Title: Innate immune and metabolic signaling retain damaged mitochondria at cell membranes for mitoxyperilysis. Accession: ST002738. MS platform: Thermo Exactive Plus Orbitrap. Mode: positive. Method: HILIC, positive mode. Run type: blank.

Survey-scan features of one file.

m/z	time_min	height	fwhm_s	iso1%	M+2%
60.045	17.96	8.5e5	14	-	-
104.964	17.96	4.3e5	14	-	-
514.702	17.96	2.6e5	48	-	-
775.029	17.96	2.0e5	14	-	-
556.008	17.96	9.7e4	18	-	-
101.096	18.00	1.1e6	27	-	-
846.024	18.00	7.8e5	222	24	-
831.994	18.00	4.7e5	18	-	-
90.639	18.00	3.6e5	39	-	-
269.046	18.00	3.1e5	32	-	-
200.996	18.00	1.1e5	16	-	-
186.969	18.00	1.1e5	20	-	-
493.007	18.00	1.1e5	18	-	-
639.013	18.03	6.7e5	25	-	-
749.989	18.03	4.9e5	20	-	-
149.023	18.07	3.6e5	16	-	-
760.478	18.07	3.4e5	25	-	-
162.951	18.07	3.3e5	9	-	-
854.996	18.07	2.3e5	14	-	-
76.479	18.07	2.2e5	29	-	-
517.981	18.07	1.9e5	11	-	-
832.495	18.11	3.1e5	7	-	-
581.985	18.11	2.7e5	32	-	-
585.985	18.15	3.7e5	16	-	-
719.478	18.15	3.6e5	14	-	-
513.971	18.15	3.5e5	18	-	-
269.044	18.15	3.4e5	104	-	-
626.985	18.15	2.5e5	20	-	-
813.996	18.15	2.3e5	45	-	-
237.109	18.15	9.7e4	14	-	-
814.497	18.15	7.6e4	20	-	-
101.096	18.18	1.1e6	9	-	-
836.510	18.18	3.9e5	75	-	-
882.982	18.18	3.9e5	27	-	-
804.021	18.18	3.1e5	23	-	-
360.956	18.18	2.6e5	11	-	-
693.027	18.18	2.4e5	48	-	-
857.032	18.18	1.9e5	32	-	-
139.002	18.18	1.9e5	29	-	-
435.978	18.18	1.1e5	18	-	-
885.522	18.22	8.5e5	161	-	-
436.011	18.22	7.0e5	100	-	-
637.476	18.22	4.7e5	61	-	-
364.951	18.22	2.0e5	14	-	-
579.043	18.22	1.0e5	23	-	-
101.317	18.22	9.9e4	225	-	-
544.983	18.22	9.8e4	11	-	-
62.982	18.22	9.2e4	23	-	-
827.993	18.26	2.5e5	25	-	-
269.054	18.26	2.0e5	38	-	-
285.242	18.26	1.5e5	14	-	-
596.627	18.26	9.3e4	68	-	-
63.053	18.26	7.8e4	93	-	-
595.973	18.30	1.4e6	77	-	-
60.045	18.30	9.8e5	16	-	-
269.115	18.30	8.9e5	18	-	-
626.485	18.30	4.8e5	23	-	-
90.639	18.30	3.8e5	25	-	-
784.975	18.30	3.6e5	34	-	-
748.001	18.30	3.3e5	66	-	-
515.315	18.30	2.9e5	84	-	-
760.478	18.30	2.9e5	20	-	-
433.241	18.30	2.8e5	68	-	-
877.511	18.30	2.4e5	32	-	-
555.473	18.30	2.1e5	18	-	-
309.203	18.30	2.0e5	14	-	-
282.949	18.30	1.2e5	18	-	-
257.172	18.30	9.8e4	25	-	-
544.971	18.33	1.6e6	11	-	-
492.932	18.33	1.3e6	14	-	-
574.935	18.33	1.1e6	11	-	-
668.477	18.33	6.4e5	11	-	-
627.474	18.33	5.8e5	11	-	-
74.060	18.33	2.7e5	11	-	-
105.997	18.33	2.1e5	43	-	-
119.085	18.33	1.0e5	16	-	-
410.929	18.37	1.7e6	9	-	-
708.975	18.37	1.5e6	9	-	-
749.975	18.37	1.4e6	11	45	-
625.983	18.37	1.3e6	89	-	-
656.937	18.37	1.3e6	11	-	-
790.976	18.37	1.2e6	9	-	-
738.940	18.37	1.1e6	11	-	-
820.942	18.37	9.7e5	11	-	-
759.977	18.37	8.5e5	32	-	-
831.978	18.37	8.0e5	11	-	-
586.473	18.37	7.6e5	11	-	-
873.482	18.37	7.1e5	11	-	-
678.475	18.37	5.6e5	36	-	-
544.483	18.37	5.4e5	43	-	-
667.487	18.37	5.3e5	36	-	-
709.477	18.37	5.0e5	16	-	-
142.938	18.37	4.6e5	11	-	-
419.992	18.37	3.5e5	32	-	-
84.123	18.37	3.4e5	29	-	-
791.479	18.37	3.1e5	9	-	-
417.979	18.37	2.9e5	16	-	-
672.003	18.37	2.2e5	32	-	-
519.016	18.37	2.1e5	34	-	-
201.011	18.37	1.0e5	32	-	-
666.985	18.41	1.3e6	73	-	-
656.964	18.41	6.7e5	9	-	-
754.005	18.41	6.0e5	59	48	-
162.951	18.41	5.5e5	9	-	-
820.970	18.41	5.3e5	59	-	-
245.957	18.41	4.9e5	9	-	-
491.966	18.41	4.6e5	11	-	-
713.004	18.41	4.6e5	59	-	-
708.989	18.41	4.2e5	29	-	-
737.974	18.41	4.1e5	14	-	-
819.976	18.41	3.6e5	14	-	-
96.308	18.41	2.3e5	68	-	-
842.480	18.41	2.0e5	18	-	-
83.060	18.41	9.0e4	34	-	-
272.005	18.45	5.8e5	146	-	-
145.122	18.45	2.8e5	29	-	-
60.045	18.49	1.2e6	16	-	-
800.979	18.49	4.8e5	32	72	-
830.005	18.49	3.1e5	18	-	-
91.622	18.52	8.3e5	48	-	-
585.484	18.52	8.0e5	48	-	-
718.976	18.52	7.5e5	52	-	-
83.085	18.52	6.4e5	36	-	-
637.975	18.52	3.7e5	32	-	-
104.981	18.52	2.6e5	11	-	-
89.968	18.52	2.2e5	11	-	-
351.172	18.52	2.1e5	16	-	-
74.096	18.52	9.9e4	29	-	-
268.872	18.52	9.0e4	18	-	-
88.076	18.56	5.8e5	45	-	-
187.126	18.56	4.1e5	52	-	-
84.123	18.56	3.2e5	20	-	-
90.639	18.56	3.1e5	14	-	-
611.024	18.56	2.5e5	39	-	-
514.698	18.56	2.5e5	32	-	-
76.479	18.56	2.4e5	32	-	-
360.956	18.56	1.0e5	18	-	-
144.930	18.56	9.1e4	25	-	-
268.882	18.60	9.7e5	79	-	-
708.488	18.60	5.3e5	23	-	-
583.997	18.60	3.9e5	70	-	-
186.928	18.60	3.9e5	36	-	-
841.979	18.60	3.5e5	73	-	-
269.121	18.60	2.4e5	25	-	-
650.492	18.60	2.2e5	18	-	-
350.828	18.60	2.2e5	32	-	-
515.319	18.60	1.9e5	23	-	-
886.023	18.60	9.7e4	18	-	-
554.971	18.64	6.4e5	50	-	-
596.475	18.64	5.4e5	59	-	-
186.927	18.64	3.4e5	41	-	-
502.980	18.64	3.0e5	48	-	-
432.767	18.64	2.6e5	95	-	-
575.010	18.64	2.6e5	46	-	-
189.002	18.64	2.3e5	71	-	-
636.974	18.67	1.4e6	59	-	-
677.975	18.67	9.7e5	66	-	-
123.003	18.67	2.6e5	27	-	-
164.139	18.67	2.1e5	57	-	-
661.046	18.67	2.0e5	14	-	-
62.982	18.67	1.3e5	39	-	-
353.975	18.67	9.5e4	23	-	-
682.019	18.71	8.1e5	229	-	-
88.076	18.71	5.5e5	9	-	-
104.964	18.71	5.3e5	46	-	-
269.044	18.71	3.9e5	46	-	-
666.000	18.71	3.5e5	32	-	-
109.101	18.71	9.6e4	27	-	-
543.982	18.75	1.5e6	75	16	-
149.023	18.75	4.1e5	14	-	-
654.957	18.75	3.4e5	11	-	-
872.994	18.75	3.1e5	20	-	-
579.043	18.75	1.9e5	18	-	-
283.014	18.79	4.7e5	43	-	-
513.127	18.79	3.8e5	73	-	-
485.986	18.79	2.1e5	9	-	-
269.068	18.79	9.3e4	16	-	-
434.334	18.79	7.6e4	11	-	-
157.013	18.83	2.4e5	25	-	-
514.702	18.83	2.3e5	14	-	-
681.985	18.83	1.8e5	37	-	-
772.969	18.86	4.7e5	25	-	-
819.977	18.86	3.9e5	16	-	-
84.124	18.86	2.9e5	23	-	-
854.972	18.86	2.2e5	32	-	-
572.955	18.86	2.1e5	16	-	-
139.988	18.86	8.1e4	30	-	-
772.994	18.90	3.0e5	23	-	-
344.214	18.90	2.5e5	9	-	-
333.034	18.90	1.8e5	16	-	-
185.049	18.90	9.0e4	34	-	-
146.019	18.94	1.7e6	120	-	-
268.883	18.94	8.1e5	35	-	-
690.991	18.94	3.8e5	74	-	-
104.964	18.94	3.7e5	21	-	-
513.971	18.94	2.7e5	16	-	-
267.990	18.94	2.4e5	18	-	-
349.120	18.94	2.3e5	34	-	-
144.930	18.94	7.7e4	30	-	-
269.113	18.98	1.0e6	46	-	-
